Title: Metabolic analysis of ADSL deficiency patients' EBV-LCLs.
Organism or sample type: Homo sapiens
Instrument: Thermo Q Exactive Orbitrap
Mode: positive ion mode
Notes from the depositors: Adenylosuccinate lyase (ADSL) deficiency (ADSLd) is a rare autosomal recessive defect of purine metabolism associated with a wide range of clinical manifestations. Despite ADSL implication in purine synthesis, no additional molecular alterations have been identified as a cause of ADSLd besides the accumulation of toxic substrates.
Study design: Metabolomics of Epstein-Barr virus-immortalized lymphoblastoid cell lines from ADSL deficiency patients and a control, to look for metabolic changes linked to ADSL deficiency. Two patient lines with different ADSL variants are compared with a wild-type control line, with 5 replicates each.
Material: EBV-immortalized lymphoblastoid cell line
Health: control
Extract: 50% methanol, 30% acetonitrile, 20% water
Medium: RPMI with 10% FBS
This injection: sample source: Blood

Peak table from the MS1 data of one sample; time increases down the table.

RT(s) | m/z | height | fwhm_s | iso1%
1081 | 226.937 | 2.0e5 | 21 | -
1081 | 128.934 | 1.5e5 | 10 | -
1081 | 242.914 | 1.4e5 | 19 | -
1081 | 252.025 | 1.3e5 | 12 | -
1081 | 206.943 | 9.9e4 | 11 | -
1081 | 811.802 | 8.4e4 | 5 | -
1083 | 309.204 | 1.0e6 | 32 | 22
1083 | 202.922 | 8.9e5 | 23 | -
1083 | 128.970 | 5.6e5 | 10 | -
1083 | 268.893 | 4.3e5 | 21 | -
1083 | 350.987 | 2.6e5 | 32 | -
1083 | 253.059 | 1.8e5 | 14 | -
1083 | 229.141 | 1.6e5 | 29 | -
1083 | 180.964 | 1.6e5 | 24 | -
1083 | 152.948 | 1.5e5 | 26 | -
1083 | 296.052 | 1.4e5 | 9 | -
1083 | 349.183 | 1.2e5 | 25 | -
1083 | 769.811 | 1.1e5 | 14 | -
1083 | 414.850 | 1.0e5 | 23 | -
1083 | 801.813 | 1.0e5 | 10 | -
1083 | 302.905 | 9.1e4 | 11 | -
1083 | 437.236 | 8.1e4 | 14 | -
1084 | 128.946 | 4.5e5 | 21 | -
1084 | 128.962 | 4.1e5 | 13 | -
1084 | 157.084 | 3.6e5 | 19 | -
1084 | 168.938 | 2.5e5 | 7 | -
1084 | 166.975 | 2.0e5 | 18 | -
1084 | 168.953 | 2.0e5 | 15 | -
1084 | 234.929 | 1.8e5 | 14 | -
1084 | 674.839 | 1.6e5 | 7 | -
1084 | 705.837 | 1.2e5 | 9 | -
1084 | 696.821 | 1.1e5 | 5 | -
1084 | 352.984 | 1.1e5 | 35 | -
1084 | 747.828 | 9.2e4 | 6 | -
1084 | 234.883 | 8.2e4 | 10 | -
1084 | 612.870 | 8.2e4 | 10 | -
1085 | 570.847 | 1.2e6 | 13 | -
1085 | 128.950 | 1.2e6 | 11 | -
1085 | 694.848 | 1.0e6 | 13 | 12
1085 | 358.893 | 1.0e6 | 14 | -
1085 | 654.829 | 8.8e5 | 13 | 8
1085 | 212.033 | 7.8e5 | 16 | -
1085 | 128.960 | 6.0e5 | 18 | -
1085 | 778.830 | 5.9e5 | 13 | -
1085 | 209.973 | 5.4e5 | 16 | -
1085 | 215.125 | 5.3e5 | 34 | -
1085 | 530.829 | 5.2e5 | 10 | -
1085 | 738.811 | 4.2e5 | 11 | -
1085 | 104.008 | 3.9e5 | 18 | -
1085 | 822.795 | 3.2e5 | 11 | -
1085 | 636.793 | 2.8e5 | 13 | -
1085 | 128.912 | 2.7e5 | 12 | -
1085 | 234.908 | 2.5e5 | 13 | -
1085 | 398.885 | 2.2e5 | 11 | -
1085 | 128.966 | 2.0e5 | 18 | -
1085 | 760.792 | 2.0e5 | 7 | -
1085 | 374.857 | 1.9e5 | 16 | -
1085 | 658.774 | 1.6e5 | 9 | -
1085 | 142.967 | 1.6e5 | 13 | -
1085 | 120.972 | 1.3e5 | 29 | -
1085 | 853.792 | 1.1e5 | 9 | -
1085 | 171.099 | 1.1e5 | 16 | -
1085 | 234.934 | 9.2e4 | 11 | -
1085 | 727.820 | 8.6e4 | 10 | -
1085 | 546.794 | 8.4e4 | 7 | -
1086 | 800.812 | 8.0e5 | 11 | -
1086 | 314.903 | 8.0e5 | 14 | -
1086 | 552.811 | 5.6e5 | 11 | -
1086 | 592.829 | 5.6e5 | 13 | -
1086 | 147.998 | 5.0e5 | 19 | -
1086 | 676.811 | 4.5e5 | 13 | -
1086 | 884.795 | 4.1e5 | 11 | 9
1086 | 420.867 | 3.7e5 | 10 | -
1086 | 186.957 | 3.6e5 | 15 | -
1086 | 614.811 | 3.1e5 | 13 | -
1086 | 354.895 | 2.8e5 | 13 | -
1086 | 862.812 | 2.7e5 | 11 | -
1086 | 720.775 | 2.1e5 | 6 | -
1086 | 758.820 | 2.0e5 | 7 | -
1086 | 842.803 | 1.8e5 | 7 | -
1086 | 204.923 | 1.4e5 | 19 | -
1086 | 782.775 | 1.3e5 | 9 | -
1086 | 685.828 | 1.1e5 | 10 | -
1088 | 442.901 | 1.1e6 | 14 | 8
1088 | 169.980 | 8.4e5 | 16 | -
1088 | 508.847 | 7.6e5 | 11 | -
1088 | 185.115 | 3.3e5 | 19 | -
1088 | 226.905 | 2.4e5 | 21 | -
1088 | 698.793 | 2.4e5 | 11 | -
1088 | 102.974 | 2.4e5 | 13 | -
1088 | 140.068 | 2.1e5 | 26 | -
1088 | 292.908 | 1.7e5 | 19 | -
1088 | 592.802 | 1.6e5 | 12 | -
1088 | 190.954 | 1.0e5 | 15 | -
1088 | 236.933 | 1.0e5 | 12 | -
1089 | 486.839 | 7.3e5 | 13 | -
1089 | 273.167 | 3.1e5 | 35 | -
1089 | 305.157 | 1.8e5 | 30 | -
1089 | 266.897 | 1.3e5 | 9 | -
1089 | 571.850 | 1.0e5 | 9 | -
1089 | 292.921 | 9.0e4 | 9 | -
1089 | 643.837 | 8.4e4 | 10 | -
1089 | 630.783 | 8.1e4 | 6 | -
1090 | 239.089 | 4.6e5 | 28 | 13
1090 | 308.886 | 3.1e5 | 19 | -
1090 | 227.125 | 1.7e5 | 18 | -
1090 | 670.803 | 1.5e5 | 9 | -
1090 | 253.962 | 1.1e5 | 16 | -
1090 | 692.783 | 1.1e5 | 9 | -
1090 | 358.880 | 8.1e4 | 14 | -
1091 | 128.995 | 2.0e5 | 8 | -
1091 | 128.972 | 1.9e5 | 8 | -
1091 | 128.929 | 1.4e5 | 9 | -
1091 | 84.911 | 1.4e5 | 11 | -
1091 | 608.802 | 1.2e5 | 8 | -
1091 | 213.110 | 1.1e5 | 26 | -
1093 | 356.856 | 8.2e5 | 10 | -
1093 | 542.857 | 5.5e5 | 11 | -
1093 | 396.848 | 4.4e5 | 11 | -
1093 | 480.857 | 4.3e5 | 10 | -
1093 | 564.839 | 3.6e5 | 11 | -
1093 | 502.839 | 3.5e5 | 9 | -
1093 | 462.820 | 3.3e5 | 9 | -
1093 | 648.822 | 2.8e5 | 9 | -
1093 | 626.839 | 2.4e5 | 9 | -
1093 | 732.803 | 1.9e5 | 14 | -
1093 | 586.821 | 1.7e5 | 10 | -
1093 | 144.921 | 1.5e5 | 6 | -
1093 | 524.821 | 1.5e5 | 6 | -
1093 | 502.813 | 9.7e4 | 6 | -
1093 | 330.876 | 9.5e4 | 6 | -
1094 | 396.874 | 7.9e5 | 11 | -
1094 | 418.857 | 5.9e5 | 10 | -
1094 | 440.839 | 2.7e5 | 10 | -
1094 | 228.007 | 1.8e5 | 14 | -
1094 | 458.875 | 1.8e5 | 10 | -
1094 | 710.821 | 1.6e5 | 13 | -
1094 | 314.890 | 1.1e5 | 10 | -
1094 | 816.785 | 1.1e5 | 9 | -
1094 | 568.784 | 1.0e5 | 8 | -
1094 | 324.858 | 8.7e4 | 19 | -
1094 | 374.867 | 8.5e4 | 6 | -
1095 | 268.902 | 9.3e5 | 11 | -
1095 | 224.912 | 6.8e5 | 10 | -
1095 | 374.893 | 2.1e5 | 11 | -
1095 | 412.823 | 1.3e5 | 8 | -
1095 | 336.872 | 9.8e4 | 9 | -
1095 | 642.812 | 8.1e4 | 5 | -
1096 | 228.910 | 7.6e5 | 10 | -
1096 | 372.830 | 3.1e5 | 8 | -
1096 | 290.910 | 2.5e5 | 10 | -
1096 | 434.831 | 1.5e5 | 8 | -
1096 | 580.813 | 1.4e5 | 6 | -
1096 | 180.904 | 1.3e5 | 11 | -
1096 | 308.856 | 1.2e5 | 8 | -
1096 | 518.813 | 9.8e4 | 8 | -
1096 | 456.812 | 8.8e4 | 5 | -
1096 | 478.794 | 8.8e4 | 5 | -
1098 | 306.858 | 7.0e5 | 10 | -
1098 | 350.848 | 6.5e5 | 8 | -
1098 | 122.946 | 3.9e5 | 15 | -
1098 | 412.848 | 3.7e5 | 8 | -
1098 | 218.896 | 2.7e5 | 10 | -
1098 | 558.831 | 2.3e5 | 10 | -
1098 | 496.831 | 1.9e5 | 6 | -
1098 | 284.867 | 1.6e5 | 9 | -
1098 | 474.849 | 1.1e5 | 8 | -
1098 | 240.887 | 1.0e5 | 10 | -
1099 | 328.866 | 6.4e5 | 10 | -
1099 | 268.864 | 2.8e5 | 10 | -
1099 | 284.876 | 2.5e5 | 13 | -
1099 | 574.805 | 1.8e5 | 6 | -
1099 | 388.804 | 1.3e5 | 9 | -
1099 | 512.805 | 1.1e5 | 10 | -
1099 | 390.866 | 9.2e4 | 11 | -
1099 | 490.823 | 8.7e4 | 9 | -
1099 | 596.787 | 8.6e4 | 6 | -
1099 | 450.805 | 8.5e4 | 6 | -
1100 | 344.840 | 4.7e5 | 11 | -
1100 | 202.892 | 4.0e5 | 13 | -
1100 | 244.884 | 3.9e5 | 13 | -
1100 | 366.822 | 3.0e5 | 10 | -
1100 | 428.822 | 2.3e5 | 10 | -
1100 | 306.884 | 1.6e5 | 13 | -
1100 | 158.922 | 1.2e5 | 9 | -
1100 | 327.175 | 8.3e4 | 19 | -
1102 | 322.832 | 3.4e5 | 13 | -
1102 | 284.838 | 3.2e5 | 10 | -
1102 | 80.954 | 2.7e5 | 19 | -
1102 | 219.930 | 1.3e5 | 18 | -
1102 | 196.878 | 1.3e5 | 17 | -
1102 | 404.778 | 1.0e5 | 11 | -
1103 | 366.961 | 3.8e5 | 23 | -
1103 | 444.796 | 2.3e5 | 11 | -
1103 | 382.796 | 2.3e5 | 11 | -
1103 | 590.779 | 1.9e5 | 9 | -
1103 | 178.903 | 1.8e5 | 22 | -
1103 | 406.840 | 1.0e5 | 10 | -
1103 | 164.898 | 9.9e4 | 14 | -
1103 | 300.841 | 9.6e4 | 11 | -
1103 | 612.760 | 8.4e4 | 10 | -
1104 | 96.928 | 9.3e5 | 14 | -
1104 | 298.814 | 9.0e5 | 10 | -
1104 | 325.178 | 8.4e5 | 22 | -
1104 | 260.858 | 6.5e5 | 11 | -
1104 | 234.870 | 2.1e5 | 17 | -
1104 | 338.806 | 1.8e5 | 11 | -
1104 | 338.832 | 1.6e5 | 9 | -
1104 | 606.753 | 1.5e5 | 9 | -
1104 | 368.958 | 1.4e5 | 24 | -
1104 | 460.770 | 1.4e5 | 10 | -
1104 | 234.840 | 1.0e5 | 10 | -
1104 | 354.780 | 9.7e4 | 9 | -
1104 | 346.838 | 9.2e4 | 13 | -
1104 | 422.814 | 8.8e4 | 10 | -
1104 | 522.771 | 8.3e4 | 8 | -
1105 | 276.832 | 3.9e5 | 10 | -
1105 | 364.964 | 3.5e5 | 24 | -
1105 | 360.814 | 3.4e5 | 10 | -
1105 | 243.981 | 3.0e5 | 20 | -
1105 | 300.812 | 2.6e5 | 11 | -
1105 | 79.990 | 2.3e5 | 17 | -
1105 | 322.858 | 1.9e5 | 14 | -
1105 | 376.788 | 1.8e5 | 9 | -
1105 | 421.174 | 1.5e5 | 29 | -
1105 | 180.872 | 1.5e5 | 12 | -
1105 | 262.856 | 1.4e5 | 13 | -
1105 | 174.896 | 1.2e5 | 13 | -
1105 | 362.812 | 1.0e5 | 10 | -
1107 | 218.866 | 3.7e5 | 13 | -
1107 | 138.920 | 3.6e5 | 13 | -
1107 | 232.842 | 3.5e5 | 12 | -
1107 | 314.787 | 2.1e5 | 9 | -
1107 | 278.830 | 1.3e5 | 12 | -
1107 | 250.843 | 1.1e5 | 12 | -
1107 | 398.770 | 1.1e5 | 9 | -
1107 | 288.007 | 1.0e5 | 18 | -
1107 | 231.099 | 9.6e4 | 20 | -
1108 | 277.095 | 4.6e5 | 23 | 17
1108 | 232.040 | 4.0e5 | 24 | -
1108 | 194.877 | 2.0e5 | 14 | -
1108 | 198.923 | 1.4e5 | 18 | -
1108 | 242.042 | 8.5e4 | 33 | -
1109 | 326.181 | 1.6e5 | 22 | -
1110 | 255.063 | 2.6e5 | 18 | -
1110 | 153.958 | 1.7e5 | 15 | -
1110 | 156.042 | 1.7e5 | 25 | -
1118 | 98.984 | 3.5e5 | 9 | -
1119 | 290.884 | 1.9e5 | 17 | -
1119 | 160.181 | 1.7e5 | 144 | -
1119 | 334.874 | 1.3e5 | 15 | -
1119 | 284.867 | 1.1e5 | 14 | -
1119 | 173.078 | 8.6e4 | 46 | -
1122 | 167.082 | 8.9e4 | 11 | -
1124 | 621.194 | 1.1e5 | 10 | -
1126 | 98.984 | 3.8e5 | 10 | -
1130 | 828.089 | 1.4e5 | 23 | -
1131 | 340.882 | 1.1e5 | 51 | -
1132 | 212.104 | 1.1e5 | 36 | -
1135 | 318.900 | 2.3e5 | 64 | -
1135 | 252.928 | 1.3e5 | 56 | -
1135 | 208.939 | 8.1e4 | 70 | -
1136 | 402.882 | 9.3e4 | 46 | -
1138 | 274.910 | 3.1e5 | 69 | -
1138 | 87.092 | 1.3e5 | 107 | -
1141 | 98.984 | 3.9e5 | 10 | -
1142 | 184.073 | 1.2e5 | 126 | -
1145 | 118.061 | 9.3e4 | 33 | -
1150 | 709.791 | 1.2e5 | 43 | -
1151 | 709.934 | 1.8e5 | 41 | -
1152 | 98.984 | 4.2e5 | 22 | -
1152 | 164.136 | 9.9e4 | 250 | -
1154 | 292.908 | 1.0e5 | 330 | -
1155 | 111.067 | 8.6e4 | 55 | -
1160 | 308.886 | 1.9e5 | 311 | -
1163 | 167.082 | 1.0e5 | 92 | -
1164 | 189.123 | 1.1e6 | 282 | -
1164 | 146.165 | 7.6e5 | 147 | -
1164 | 164.067 | 6.6e5 | 179 | 14
1164 | 710.221 | 1.3e5 | 70 | -
1164 | 149.100 | 9.6e4 | 137 | -
1164 | 151.033 | 8.6e4 | 119 | -
1165 | 142.948 | 1.7e5 | 171 | -
1165 | 212.128 | 1.2e5 | 29 | -
1168 | 710.077 | 1.3e5 | 22 | -
1169 | 139.050 | 1.0e5 | 12 | -
1170 | 268.893 | 3.3e5 | 304 | -
1170 | 164.930 | 2.1e5 | 250 | -
1172 | 124.041 | 8.4e4 | 138 | -
1177 | 72.081 | 1.1e6 | 103 | -
1177 | 180.045 | 7.8e5 | 182 | -
1177 | 98.984 | 4.1e5 | 18 | -
1179 | 98.983 | 3.1e5 | 9 | -
1181 | 212.062 | 8.5e4 | 9 | -
1182 | 166.065 | 1.4e5 | 151 | -
1187 | 98.984 | 3.8e5 | 6 | -
1192 | 288.225 | 3.4e5 | 213 | -
1195 | 242.914 | 9.8e4 | 144 | -
1196 | 828.256 | 9.4e4 | 17 | -
1197 | 828.089 | 1.2e5 | 24 | -
1198 | 186.944 | 1.3e5 | 168 | -
1200 | 136.950 | 1.8e5 | 145 | -
1200 | 162.984 | 1.6e5 | 170 | -
1200 | 190.127 | 1.1e5 | 219 | -
1200 | 139.050 | 1.1e5 | 25 | -
1200 | 180.964 | 9.2e4 | 82 | -
1201 | 136.076 | 6.0e5 | 144 | -
1201 | 157.029 | 2.1e5 | 168 | -
1204 | 162.929 | 1.7e5 | 166 | -
1207 | 215.164 | 9.3e4 | 194 | -
1207 | 710.222 | 8.7e4 | 4 | -
1214 | 140.972 | 1.3e5 | 161 | -
1215 | 236.113 | 1.7e5 | 187 | -
1215 | 116.002 | 1.0e5 | 126 | -
1218 | 300.195 | 9.8e4 | 29 | -
1218 | 709.791 | 8.7e4 | 9 | -
1220 | 152.128 | 9.5e4 | 213 | -
1220 | 164.981 | 9.5e4 | 160 | -
1221 | 119.040 | 1.4e5 | 120 | -
1224 | 98.984 | 4.0e5 | 34 | -
1224 | 212.081 | 8.6e4 | 57 | -
1225 | 141.051 | 2.1e5 | 157 | -
1225 | 212.104 | 1.9e5 | 87 | -
1225 | 139.050 | 8.7e4 | 20 | -
1227 | 235.080 | 4.3e5 | 74 | -
1227 | 271.144 | 1.7e5 | 24 | -
1227 | 125.038 | 1.1e5 | 162 | -
1227 | 212.065 | 9.5e4 | 27 | -
1230 | 275.104 | 1.5e5 | 55 | -
1230 | 151.112 | 8.5e4 | 177 | -
1232 | 236.073 | 2.6e5 | 71 | -
1232 | 315.158 | 1.3e5 | 45 | -
1232 | 306.254 | 1.2e5 | 196 | -
1233 | 143.040 | 4.0e5 | 145 | -
1239 | 445.165 | 2.4e5 | 50 | -
1241 | 136.076 | 6.3e5 | 24 | -
1241 | 212.081 | 9.3e4 | 20 | -
1242 | 97.991 | 8.9e5 | 167 | -
1242 | 123.040 | 7.0e5 | 165 | -
1242 | 216.067 | 5.2e5 | 94 | -
1242 | 193.095 | 5.2e5 | 31 | -
1242 | 212.106 | 2.6e5 | 146 | -
1242 | 149.117 | 2.4e5 | 372 | -
1243 | 348.990 | 1.1e5 | 119 | -
1247 | 214.099 | 2.4e5 | 198 | -
1248 | 182.024 | 1.1e5 | 82 | -
1252 | 212.063 | 9.9e4 | 48 | -
1255 | 139.049 | 8.9e4 | 17 | -
1261 | 346.032 | 4.9e5 | 249 | -
1261 | 212.087 | 2.5e5 | 68 | -
1261 | 212.085 | 2.4e5 | 205 | -
1262 | 98.984 | 4.6e5 | 11 | -
1262 | 196.080 | 1.5e5 | 127 | -
1262 | 162.076 | 1.1e5 | 75 | -
1262 | 212.081 | 9.0e4 | 55 | -
1262 | 141.091 | 8.7e4 | 147 | -
1264 | 318.264 | 1.3e5 | 48 | -
1264 | 215.094 | 1.1e5 | 184 | -
1265 | 213.094 | 1.8e5 | 196 | -
1265 | 241.144 | 1.0e5 | 85 | -
1266 | 348.029 | 1.7e5 | 221 | -
1266 | 570.457 | 1.2e5 | 14 | -
1267 | 526.431 | 1.8e5 | 13 | 34
1267 | 406.222 | 1.1e5 | 32 | -
1267 | 226.180 | 8.5e4 | 200 | -
1269 | 468.390 | 2.1e5 | 15 | -
1269 | 218.110 | 1.5e5 | 223 | -
1269 | 512.416 | 1.1e5 | 14 | -
1269 | 207.138 | 1.0e5 | 77 | -
1269 | 282.170 | 9.2e4 | 82 | -
1269 | 177.112 | 8.5e4 | 57 | -
1270 | 98.984 | 4.9e5 | 5 | -
1270 | 139.050 | 1.3e5 | 18 | -
1270 | 209.154 | 1.2e5 | 32 | -
1270 | 155.107 | 1.1e5 | 182 | -
1270 | 185.117 | 1.0e5 | 65 | -
1270 | 265.143 | 9.8e4 | 29 | -
1270 | 343.295 | 9.6e4 | 15 | -
1270 | 307.190 | 9.3e4 | 56 | -
1270 | 313.191 | 9.3e4 | 20 | -
1270 | 223.169 | 9.0e4 | 31 | -
1270 | 283.154 | 8.9e4 | 40 | -
1270 | 169.122 | 8.9e4 | 61 | -
1270 | 128.107 | 8.7e4 | 54 | -
1270 | 253.143 | 8.5e4 | 66 | -
1270 | 155.070 | 8.2e4 | 175 | -
1271 | 424.363 | 2.7e5 | 15 | 22
1271 | 496.421 | 2.4e5 | 11 | -
1271 | 316.188 | 1.9e5 | 18 | -
1271 | 183.102 | 1.6e5 | 68 | -
1271 | 540.447 | 1.5e5 | 11 | -
1271 | 130.967 | 1.4e5 | 15 | -
1271 | 269.175 | 1.2e5 | 33 | -
1271 | 140.071 | 1.2e5 | 20 | -
1271 | 143.107 | 1.1e5 | 66 | -
1271 | 240.159 | 9.5e4 | 82 | -
1271 | 293.174 | 9.3e4 | 31 | -
1271 | 74.060 | 8.2e4 | 239 | -
1271 | 221.154 | 8.2e4 | 43 | -
1272 | 438.379 | 4.8e5 | 15 | 24
